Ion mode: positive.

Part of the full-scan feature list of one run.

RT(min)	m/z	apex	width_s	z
3.86	1725.454	6.2e1	2	-
3.87	547.149	1.3e2	2	-
3.88	565.149	5.0e3	4	-
3.88	566.163	1.7e3	3	1
3.89	233.090	1.1e2	2	-
3.92	612.171	3.9e3	4	1
3.92	449.114	3.4e2	3	-
3.92	1221.322	3.4e2	3	1
3.92	1831.472	1.4e2	2	-
3.92	209.157	1.1e2	3	-
3.92	1833.485	6.7e1	3	-
3.92	610.156	2.3e2	4	-
3.92	643.157	1.6e2	5	-
3.92	1274.235	1.1e2	3	-
3.93	609.145	1.4e2	4	-
3.93	515.147	1.4e2	4	-
3.93	664.079	1.3e2	3	-
3.93	665.087	1.3e2	5	1
3.96	757.223	7.2e1	4	-
3.96	640.278	5.8e1	3	-
3.97	727.218	1.8e2	3	1
3.97	158.965	7.7e1	5	-
3.97	422.165	1.8e2	4	-
3.97	291.176	9.1e1	3	-
3.99	595.171	3.0e2	3	1
4.00	337.060	1.7e2	4	-
4.03	652.815	1.5e2	3	1
4.04	1182.227	8.9e1	3	-
4.05	566.163	3.8e3	4	1
4.05	547.150	3.7e2	4	1
4.05	1129.314	3.0e2	3	1
4.05	245.191	2.1e2	3	-
4.05	1695.467	1.3e2	2	-
4.06	564.884	6.7e1	3	-
4.07	956.141	7.6e1	5	-
4.07	1295.213	6.3e1	2	-
4.08	340.077	8.0e2	4	-
4.08	341.086	1.7e2	4	-
4.08	727.215	8.9e1	5	1
4.08	1068.130	7.5e1	3	-
4.08	787.241	7.2e1	4	-
4.08	1406.190	5.6e1	2	-
4.08	730.052	1.6e2	3	-
4.08	437.994	8.5e1	4	-
4.08	1069.119	7.5e1	3	-
4.09	611.168	2.7e2	4	-
4.10	610.271	7.4e1	6	-
4.11	450.115	7.6e2	3	1
4.11	448.109	1.2e2	2	-
4.14	773.200	1.2e2	3	-
4.14	1130.311	6.2e1	3	-
4.15	565.141	5.6e3	2	-
4.15	566.162	2.4e3	4	-
4.15	547.149	2.3e2	5	-
4.15	618.076	7.0e1	4	-
4.15	610.262	6.0e1	8	-
4.15	1130.325	5.7e1	3	-
4.23	655.195	6.0e1	3	-
4.25	236.184	4.7e2	4	-
4.25	235.168	1.3e3	2	-
4.25	237.192	6.3e1	3	-
4.28	596.175	3.5e3	4	1
4.28	433.118	3.6e2	3	1
4.28	649.093	1.3e2	4	1
4.28	1242.248	1.2e2	4	1
4.29	648.086	1.4e2	4	-
4.29	636.250	5.7e1	3	-
4.34	480.229	6.9e2	3	1
4.34	611.173	7.5e1	5	-
4.37	197.085	8.6e1	3	-
4.37	811.127	7.4e1	3	-
4.38	758.205	3.0e3	3	1
4.38	179.074	1.4e2	3	-
4.38	566.168	8.4e1	4	-
4.38	756.200	8.2e1	4	-
4.38	105.036	6.5e1	3	-
4.38	536.240	6.2e1	3	-
4.41	787.212	6.7e3	3	1
4.41	626.188	3.5e3	4	1
4.41	482.243	5.7e2	3	1
4.41	678.095	1.1e2	4	-
4.41	1411.395	1.1e2	2	-
4.41	679.104	9.2e1	4	-
4.41	819.203	8.4e1	5	-
4.41	1302.265	7.1e1	3	1
4.42	463.127	1.8e2	4	1
4.43	801.193	5.7e1	3	-
4.44	535.150	3.8e2	4	-
4.46	480.227	5.6e2	3	-
4.46	579.177	7.9e1	8	-
4.49	771.224	7.8e1	4	-
4.49	536.238	6.6e1	4	-
4.50	482.243	3.9e2	4	1
4.51	801.239	1.1e2	3	-
4.52	683.150	1.1e3	3	1
4.52	596.184	1.2e2	5	1
4.52	653.147	1.1e2	3	-
4.52	715.146	7.3e1	5	-
4.54	279.175	1.3e2	3	-
4.55	433.117	6.8e2	3	1
4.57	788.222	6.6e1	4	-
4.61	581.158	5.9e1	4	-
4.62	347.175	9.7e1	4	-
4.63	339.076	5.2e2	4	1
4.64	593.157	2.3e2	4	1
4.64	669.174	1.5e2	3	-
4.64	520.202	1.2e2	4	-
4.65	503.195	9.1e2	3	1
4.65	757.203	6.3e2	3	1
4.65	311.132	2.4e2	3	-
4.65	341.145	2.1e2	4	-
4.65	323.133	1.7e2	3	-
4.65	538.238	1.2e2	3	-
4.65	312.130	6.5e1	3	-
4.66	609.189	9.4e1	4	-
4.67	787.212	2.4e2	3	1
4.68	147.045	2.9e2	3	-
4.68	165.058	7.6e1	4	-
4.68	540.251	5.5e1	4	-
4.71	463.130	5.7e2	4	1
4.73	449.113	7.5e2	3	1
4.74	339.080	2.2e2	4	-
4.74	655.191	1.3e2	3	1
4.75	479.125	1.5e2	5	1
4.76	321.065	3.1e2	3	1
4.77	801.236	8.0e1	3	-
4.78	577.159	8.6e1	11	-
4.82	207.067	7.1e1	3	-
4.83	147.046	1.6e2	3	-
4.84	802.235	3.7e3	4	1
4.85	177.057	9.3e1	5	-
4.85	1293.363	5.5e1	3	-
4.85	741.212	3.9e3	3	1
4.86	493.138	1.2e3	3	1
4.86	331.083	1.0e3	4	1
4.86	1263.348	7.9e1	3	-
4.86	1541.447	7.6e1	3	-
4.87	772.224	3.9e3	4	1
4.88	825.146	8.1e1	4	-
4.90	385.134	1.4e2	3	-
4.90	509.140	8.4e1	4	-
4.90	655.193	6.9e2	3	1
4.91	301.080	9.6e1	4	-
4.93	207.070	6.7e1	4	-
4.94	515.161	3.6e2	2	1
4.94	677.219	7.2e1	4	-
4.96	579.176	8.1e1	3	-
4.96	567.178	7.3e1	4	-
4.97	182.193	7.7e1	4	-
4.98	671.196	1.1e2	6	-
5.01	594.270	1.0e2	6	-
5.01	577.159	1.2e2	6	-
5.02	209.159	7.2e1	3	-
5.03	639.196	2.5e3	3	1
5.06	609.188	2.4e2	3	-
5.06	158.965	9.0e1	51	-
5.06	655.196	8.4e1	4	1
5.08	577.160	7.7e2	4	1
5.08	347.081	8.8e1	3	1
5.08	509.137	7.4e1	4	-
5.11	625.183	5.0e2	4	1
5.12	741.210	6.3e2	4	1
5.12	317.037	1.4e2	4	-
5.13	787.217	7.7e1	4	1
5.14	801.232	2.6e2	4	1
5.16	771.222	7.1e2	4	1
5.17	639.198	1.1e2	4	1
5.19	503.201	8.8e1	5	-
5.23	353.090	5.9e2	4	1
5.24	859.201	6.9e2	3	-
5.25	861.214	8.1e1	3	-
5.29	493.120	4.5e3	3	-
5.29	985.273	2.2e3	4	1
5.29	494.135	1.8e3	4	-
5.29	495.148	4.5e2	5	1
5.29	331.085	1.1e2	7	-
5.29	492.133	1.3e2	5	-
5.29	1038.189	1.1e2	5	-
5.29	829.195	7.9e1	6	1
5.30	522.257	7.6e1	6	-
5.32	463.129	4.8e2	4	1
5.32	214.183	2.5e2	4	-
5.32	955.268	8.7e1	4	-
5.39	520.233	8.1e1	5	-
5.45	659.204	1.7e2	5	1
5.48	744.222	1.2e2	4	-
5.50	831.237	6.7e2	4	1
5.50	493.139	6.8e2	4	1
5.50	331.089	7.2e1	5	-
5.51	745.212	1.5e2	4	-
5.52	719.226	1.2e3	4	1
5.52	689.215	9.1e2	4	1
5.52	754.264	1.6e2	4	-
5.52	759.221	8.4e1	4	-
5.53	515.162	3.7e2	3	1
5.55	801.232	1.1e2	4	-
5.56	557.167	6.4e1	3	-
5.63	659.204	2.1e2	4	-
5.64	130.971	5.5e1	17	-
5.67	801.231	5.4e2	4	1
5.67	567.179	1.4e2	4	1
5.71	689.215	8.8e2	5	1
5.73	771.222	1.1e2	3	1
5.73	158.964	1.0e2	29	-
5.77	213.151	7.1e1	3	-
5.79	579.140	1.3e2	5	-
5.82	557.171	3.8e2	4	1
5.86	113.968	5.5e1	3	-
5.89	139.040	6.6e1	3	-
5.89	831.241	5.6e1	3	-
5.89	237.963	5.5e1	4	-
5.99	130.969	6.3e1	11	-
5.99	211.135	5.6e1	4	-
6.03	699.197	2.2e2	4	1
6.04	699.203	2.8e2	5	1
6.04	700.199	9.6e1	4	-
6.06	659.200	1.4e2	4	1
6.11	689.217	1.9e2	6	1
6.11	629.139	5.8e1	4	-
6.22	557.177	1.1e2	3	-
6.27	130.970	6.2e1	24	-
6.27	689.215	7.6e1	5	1
6.29	430.133	9.0e1	6	-
6.30	179.143	5.5e1	4	-
6.33	669.192	9.1e1	5	1
6.38	761.236	2.3e3	5	1
6.38	557.170	1.0e3	6	1
6.38	796.275	4.7e2	5	1
6.38	778.246	7.6e1	7	1
6.38	824.310	6.4e1	4	-
6.39	801.232	1.8e2	6	1
6.39	778.234	8.8e1	5	1
6.40	873.181	1.5e2	4	-
6.44	419.101	7.1e1	5	-
6.45	729.217	5.8e1	3	-
6.70	113.967	6.1e1	64	-
6.98	497.149	6.6e1	4	-
7.04	331.084	6.2e2	6	-
7.04	113.966	6.1e1	18	-
7.07	527.160	2.4e2	6	1
7.12	714.388	5.9e1	5	-
7.13	293.214	3.9e2	6	1
7.13	710.378	3.5e2	5	-
7.13	351.219	2.5e2	5	-
7.13	364.138	1.7e2	8	1
7.13	383.158	1.0e2	5	1
7.14	275.202	5.9e2	8	1
7.14	711.381	2.6e2	5	1
7.14	266.064	7.0e1	5	-
7.14	149.134	5.9e1	8	-
7.15	195.140	1.6e2	6	1
7.15	149.136	6.3e1	5	-
7.19	497.154	5.5e1	8	-
7.26	527.163	1.3e2	6	1
7.28	527.159	1.2e2	5	1
7.31	113.967	6.8e1	19	-
7.31	128.955	5.8e1	40	-
7.34	130.970	6.6e1	59	-
7.48	165.131	8.0e1	6	-
7.48	323.089	5.5e1	5	1
7.49	147.121	6.0e1	8	-
7.53	612.305	7.7e1	4	-
7.55	295.231	3.2e2	7	1
7.55	277.221	2.4e2	7	1
7.55	353.234	2.2e2	7	1
7.55	717.414	1.4e2	6	1
7.55	266.067	8.5e1	7	-
7.56	714.410	3.6e2	5	1
7.56	195.141	2.3e2	8	1
7.56	149.136	8.4e1	7	1
7.56	366.154	7.9e1	7	-
7.56	385.171	6.8e1	5	1
7.57	307.091	9.4e1	8	-
7.57	149.134	7.2e1	5	1
7.59	385.175	9.5e1	6	1
7.64	598.321	2.4e2	5	-
7.65	599.330	1.7e2	6	1
7.65	197.157	1.6e2	9	-
7.65	238.068	1.1e2	4	-
7.65	485.248	9.6e1	5	-
7.65	271.093	8.7e1	7	-
7.66	179.144	4.9e2	10	-
7.66	482.239	3.7e2	7	1
7.67	269.089	1.3e2	8	-
7.67	180.150	7.7e1	8	-
7.68	162.137	6.0e1	6	-
7.69	279.096	1.1e2	9	-
7.86	130.970	5.8e1	14	-
7.88	549.310	2.1e2	9	1
7.89	567.321	9.7e1	10	-
7.90	301.258	6.0e1	5	-
7.91	638.247	7.2e1	10	1
8.00	186.962	5.8e1	7	-
8.05	113.967	5.9e1	21	-
8.11	128.953	6.0e1	23	-
8.34	158.965	1.4e2	158	-
8.37	113.967	6.0e1	20	-
8.37	130.972	5.6e1	9	-
8.44	111.022	9.2e1	11	-
8.45	141.962	5.7e1	24	-
8.69	158.965	1.3e2	102	-
8.80	141.963	6.0e1	45	-
8.83	130.970	6.2e1	82	-
8.85	113.968	5.8e1	29	-
8.90	128.955	5.7e1	39	-
9.01	105.072	7.4e1	19	-
9.01	474.258	5.6e1	9	-
9.02	387.185	5.7e2	18	1
9.02	432.243	1.1e2	21	-
9.02	418.230	1.1e2	18	-
9.02	409.171	7.6e1	8	1
9.16	409.167	6.5e1	13	-
9.27	388.186	7.5e1	5	-
9.32	130.972	5.7e1	8	-
9.48	112.018	5.5e1	22	-
9.59	113.967	5.7e1	28	-
9.59	130.970	5.5e1	44	-
9.95	113.967	5.8e1	13	-
10.00	112.018	6.5e1	49	-
10.08	141.964	5.9e1	10	-
10.10	113.966	5.6e1	50	-
10.17	659.370	1.0e2	12	1
10.18	497.318	1.1e2	12	-
10.18	699.360	9.5e1	6	-
10.19	367.151	6.8e1	11	-
10.19	354.275	6.1e1	7	-
10.25	158.965	9.3e1	32	-
10.27	699.365	6.7e1	6	1
10.29	730.303	7.0e1	5	-
10.29	335.266	5.5e1	13	-
10.34	519.336	1.9e2	6	-
10.36	497.311	6.7e1	6	-
10.43	705.345	5.8e1	3	2
10.44	699.366	1.5e2	5	1
10.44	335.261	8.9e1	10	-
10.44	731.299	8.1e1	13	-
10.44	659.369	6.3e1	7	-
10.45	353.274	3.7e2	12	1
10.45	261.226	7.4e1	4	-
10.46	694.408	1.7e2	12	-
10.47	367.153	7.4e1	12	-
10.48	730.293	1.6e2	12	-
10.53	476.283	2.9e2	12	1
10.59	518.328	8.0e2	14	1
10.65	520.295	1.1e2	10	-
10.85	277.221	2.2e2	20	-
10.96	505.262	9.5e1	24	-
10.97	333.247	3.4e2	26	1
10.99	487.250	7.4e1	11	-
11.11	579.289	1.3e2	17	1
11.20	523.309	6.3e1	4	-
11.23	522.300	2.2e2	8	-
11.24	353.272	1.3e2	8	1
11.24	523.295	6.0e1	9	-
11.26	469.241	1.2e2	4	-
11.29	334.249	7.3e1	9	-
11.30	487.252	2.3e2	14	1
11.30	505.263	8.2e1	12	-
11.31	469.236	1.1e2	7	-
11.31	507.277	5.8e1	16	-
11.32	335.263	1.9e2	38	-
11.34	158.968	6.3e1	7	1
11.35	478.297	9.2e2	13	1
11.40	520.341	2.2e3	12	1
11.42	522.325	2.5e2	8	-
11.42	579.289	1.4e2	13	-
11.46	261.226	6.2e1	13	-
11.47	537.314	1.5e2	7	1
11.47	546.361	8.4e1	13	-
11.47	353.274	3.2e2	11	1
11.47	560.379	6.4e1	7	-
11.48	546.372	9.2e1	6	-
11.49	560.389	7.0e1	12	-
11.50	532.350	6.2e1	11	-
11.52	337.281	8.5e1	11	-
11.52	538.307	6.0e1	10	-
11.61	469.239	6.7e1	8	-
11.61	158.967	5.9e1	11	-
11.62	522.305	1.6e2	3	-
11.63	469.246	7.7e1	4	-
11.64	337.281	6.0e1	16	-
11.65	279.237	7.2e1	7	-
11.69	507.275	6.1e1	5	-
11.75	496.345	7.7e1	6	-
11.77	522.286	7.1e1	5	-
11.80	158.966	6.7e1	5	-
11.86	433.241	5.9e1	8	-
11.87	522.294	6.3e1	3	-
11.89	528.418	6.6e1	12	-
11.89	522.286	5.5e1	7	-
11.90	484.392	9.7e1	8	-
11.91	454.377	6.0e1	3	-
11.93	440.365	1.2e2	13	1
11.93	445.320	1.0e2	6	-
11.93	366.328	8.4e1	15	1
11.93	291.258	5.5e1	9	-
11.94	401.293	1.8e2	9	-
11.94	379.310	9.8e1	7	-
11.94	423.338	6.5e1	9	-
11.95	357.266	1.3e2	4	1
